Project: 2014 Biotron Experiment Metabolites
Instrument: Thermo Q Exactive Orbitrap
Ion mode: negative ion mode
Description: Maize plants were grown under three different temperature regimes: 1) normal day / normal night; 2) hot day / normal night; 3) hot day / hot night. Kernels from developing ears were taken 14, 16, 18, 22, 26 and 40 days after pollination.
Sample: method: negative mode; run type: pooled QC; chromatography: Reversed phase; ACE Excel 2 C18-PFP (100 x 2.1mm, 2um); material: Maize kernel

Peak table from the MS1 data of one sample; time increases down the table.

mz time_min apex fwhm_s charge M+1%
558.0933 6.64 1.5e5 5 1 25
230.9558 6.64 1.1e5 397 - -
580.0767 6.64 6.0e4 4 - -
287.0996 6.66 1.0e5 4 - -
355.0866 6.66 4.1e4 4 - -
299.0771 6.66 5.9e4 4 - -
92.0066 6.67 2.2e5 23 - -
345.0825 6.67 9.4e4 4 1 20
367.0645 6.67 3.8e4 4 - -
91.0127 6.67 3.6e4 16 - -
182.0459 6.67 5.5e4 14 - -
156.0666 6.68 2.6e5 16 - -
365.0435 6.68 3.4e4 5 - -
100.0036 6.68 1.1e5 55 - -
291.0397 6.69 5.5e4 4 - -
297.0568 6.70 2.3e5 5 - -
75.0081 6.70 1.0e5 5 - -
345.1531 6.70 9.1e4 4 1 18
219.0403 6.70 4.7e4 5 - -
384.0927 6.71 8.2e4 4 1 21
347.0970 6.71 3.4e4 4 - -
279.1081 6.71 1.1e5 3 1 12
141.0306 6.72 4.1e4 80 - -
292.0416 6.73 4.1e4 10 - -
286.0906 6.74 2.9e5 4 1 6
112.9723 6.74 4.9e4 18 - -
224.0537 6.74 1.1e5 14 - -
354.0777 6.74 8.0e4 4 - -
96.9597 6.75 2.1e5 7 - -
287.0876 6.75 5.7e4 4 - -
154.9960 6.76 3.7e4 79 - -
83.0245 6.76 1.7e5 195 - -
132.8677 6.77 1.4e5 226 - -
306.0938 6.77 4.5e4 11 - -
89.0240 6.77 1.4e5 115 - -
112.9822 6.78 6.7e4 16 - -
246.0978 6.80 5.8e4 11 - -
182.8962 6.80 3.9e4 294 - -
113.0170 6.80 3.3e4 8 - -
430.1127 6.82 1.0e5 4 1 18
279.1081 6.82 6.6e4 4 - -
111.0085 6.85 1.8e5 3 1 7
75.0081 6.85 9.7e4 5 - -
143.0349 6.85 4.5e5 5 1 7
255.0121 6.85 1.0e5 5 1 10
225.0878 6.85 4.6e4 5 - -
187.0247 6.86 8.6e4 4 - -
112.9543 6.86 3.5e4 2 - -
96.9597 6.88 2.0e5 3 - -
78.9585 6.89 4.0e4 75 - -
686.1408 6.89 4.4e4 5 1 28
146.9610 6.90 1.6e5 52 - -
129.0558 6.90 1.1e5 12 1 10
382.5497 6.90 7.7e4 25 2 30
300.9319 6.90 3.8e4 135 - -
186.9295 6.91 5.5e4 167 - -
377.1084 6.91 1.5e5 4 1 18
111.0086 6.92 7.1e4 9 - -
279.1081 6.93 5.6e4 4 - -
90.9936 6.94 4.3e4 13 - -
154.9282 6.94 6.9e4 299 - -
226.9272 6.96 1.0e5 305 - -
91.0125 6.97 5.0e4 9 - -
331.0666 6.97 4.6e4 5 - -
316.8961 6.98 4.4e4 204 - -
544.8889 7.00 5.3e4 96 - -
112.9822 7.01 7.6e4 11 - -
311.0807 7.02 8.4e4 4 - -
320.8856 7.02 8.0e4 304 - -
180.8994 7.03 1.1e5 304 - -
234.9118 7.03 4.0e4 188 - -
173.0816 7.03 3.3e4 6 - -
89.0240 7.05 1.4e5 69 - -
126.9794 7.06 1.5e5 290 - -
372.9016 7.06 7.1e4 73 - -
113.0170 7.06 3.5e4 3 - -
152.9783 7.07 4.1e5 442 - -
189.0768 7.07 8.6e4 4 - -
90.9940 7.07 4.2e4 3 - -
317.9512 7.07 3.6e4 49 - -
309.1089 7.07 8.4e4 4 1 19
471.1354 7.07 5.8e4 4 - -
401.1089 7.08 3.5e4 4 - -
388.8739 7.10 4.7e4 296 - -
75.0081 7.10 1.0e5 31 - -
90.9938 7.10 4.0e4 5 - -
514.8926 7.11 3.9e4 48 - -
300.0907 7.11 3.5e4 4 - -
120.0124 7.12 5.6e4 4 - -
315.0720 7.12 3.9e4 5 - -
92.0066 7.12 2.1e5 16 - -
254.9262 7.12 1.2e5 299 - -
331.1036 7.12 6.5e4 4 - -
326.9026 7.13 1.6e5 302 - -
96.9597 7.13 2.1e5 19 - -
93.0075 7.13 1.1e5 128 - -
181.9763 7.13 7.7e4 106 - -
377.1083 7.13 5.8e4 4 - -
431.1192 7.14 1.2e5 4 1 23
368.0980 7.14 3.9e4 5 - -
499.1074 7.14 3.9e4 4 - -
477.1250 7.14 3.4e4 4 - -
213.0378 7.15 8.6e4 4 - -
167.0324 7.16 1.1e5 5 - -
235.0195 7.16 7.7e4 5 - -
382.0995 7.17 8.1e4 3 1 11
189.0404 7.17 7.3e4 4 - -
527.0960 7.17 3.9e4 4 - -
453.0919 7.17 3.6e4 4 - -
459.1098 7.17 1.3e5 4 1 17
397.0748 7.17 6.0e4 4 - -
381.0935 7.17 4.0e4 4 - -
329.0871 7.18 1.5e5 4 1 15
375.0934 7.18 6.4e4 4 - -
158.0821 7.19 6.9e4 4 - -
180.9235 7.19 4.0e4 12 - -
128.9596 7.19 4.3e4 91 - -
260.8730 7.20 5.4e4 130 - -
132.8677 7.20 3.0e5 12 - -
189.8889 7.22 3.8e4 85 - -
184.0613 7.22 1.2e5 4 1 10
339.1193 7.22 4.5e4 4 - -
449.0683 7.24 2.2e5 4 1 19
349.0694 7.24 9.2e4 4 1 16
443.0504 7.24 6.2e4 4 1 16
371.0508 7.24 6.0e4 4 1 23
511.0382 7.24 5.0e4 3 1 20
314.0700 7.24 4.2e4 3 - -
461.1302 7.25 1.2e5 4 1 21
517.0544 7.25 7.3e4 4 1 21
411.0688 7.25 4.4e4 3 - -
486.6707 7.25 3.6e4 4 2 52
170.9442 7.26 8.1e4 76 - -
96.9597 7.27 1.9e5 6 - -
111.0086 7.27 3.5e4 18 - -
184.9157 7.28 5.1e4 55 - -
299.0770 7.28 2.5e5 4 1 15
190.0540 7.29 1.2e5 4 - -
199.0066 7.29 4.8e4 25 - -
598.1387 7.29 4.7e4 5 1 26
530.1506 7.29 1.6e5 5 1 25
345.1182 7.29 4.1e4 4 - -
112.9725 7.31 6.2e4 8 - -
206.0458 7.31 9.7e4 4 - -
78.9585 7.31 3.5e4 20 - -
113.0167 7.32 3.8e4 9 - -
176.9520 7.32 3.5e4 93 - -
191.9322 7.32 3.8e4 239 - -
279.0844 7.34 4.8e4 4 - -
219.0872 7.34 4.7e4 5 - -
189.0768 7.34 9.2e4 4 1 11
342.0825 7.34 8.9e4 4 - -
112.9822 7.34 8.3e4 28 - -
343.1033 7.34 4.6e4 4 - -
153.0191 7.34 4.1e4 10 - -
254.9166 7.34 3.5e4 74 - -
388.0879 7.35 6.1e4 4 - -
161.0820 7.35 1.6e5 4 1 8
229.0690 7.35 4.3e4 4 - -
112.9534 7.36 4.3e4 9 - -
124.9835 7.36 4.3e4 239 - -
440.8891 7.37 4.6e4 61 - -
374.9057 7.37 3.7e4 49 - -
325.1397 7.37 8.6e4 4 1 17
427.0849 7.37 3.4e4 4 - -
384.9347 7.38 1.6e5 94 - -
129.9757 7.38 9.5e4 73 - -
192.9285 7.38 4.8e4 108 - -
90.9939 7.38 4.7e4 14 - -
220.9655 7.40 3.6e4 169 - -
378.9174 7.41 2.4e5 167 - -
75.0081 7.41 9.2e4 10 - -
238.9318 7.42 1.3e5 104 - -
112.9729 7.42 5.4e4 1 - -
530.1507 7.42 1.6e5 5 1 23
598.1389 7.42 3.9e4 6 1 28
248.9090 7.44 7.4e4 296 - -
296.0820 7.44 5.0e4 5 - -
259.1293 7.44 4.7e4 3 - -
92.0066 7.44 2.1e5 22 - -
232.9444 7.44 2.0e5 302 - -
332.0586 7.44 9.7e4 5 1 12
134.0471 7.44 8.7e4 6 - -
446.9055 7.44 8.2e4 70 - -
368.8892 7.44 4.8e4 56 - -
258.9158 7.45 2.5e5 305 - -
129.0558 7.45 1.9e5 10 1 8
452.9224 7.45 6.0e4 69 - -
410.0746 7.45 1.1e5 4 1 13
249.9636 7.45 5.9e4 95 - -
91.0127 7.45 4.6e4 54 - -
197.0426 7.45 3.7e4 7 - -
394.8908 7.46 1.0e5 238 1 14
140.9861 7.46 3.6e4 68 - -
232.9144 7.47 9.8e4 110 - -
194.9664 7.47 4.1e4 85 - -
300.9022 7.48 7.1e4 72 - -
232.0827 7.48 4.9e4 4 - -
337.1498 7.48 4.2e4 4 - -
306.9182 7.48 8.6e4 70 - -
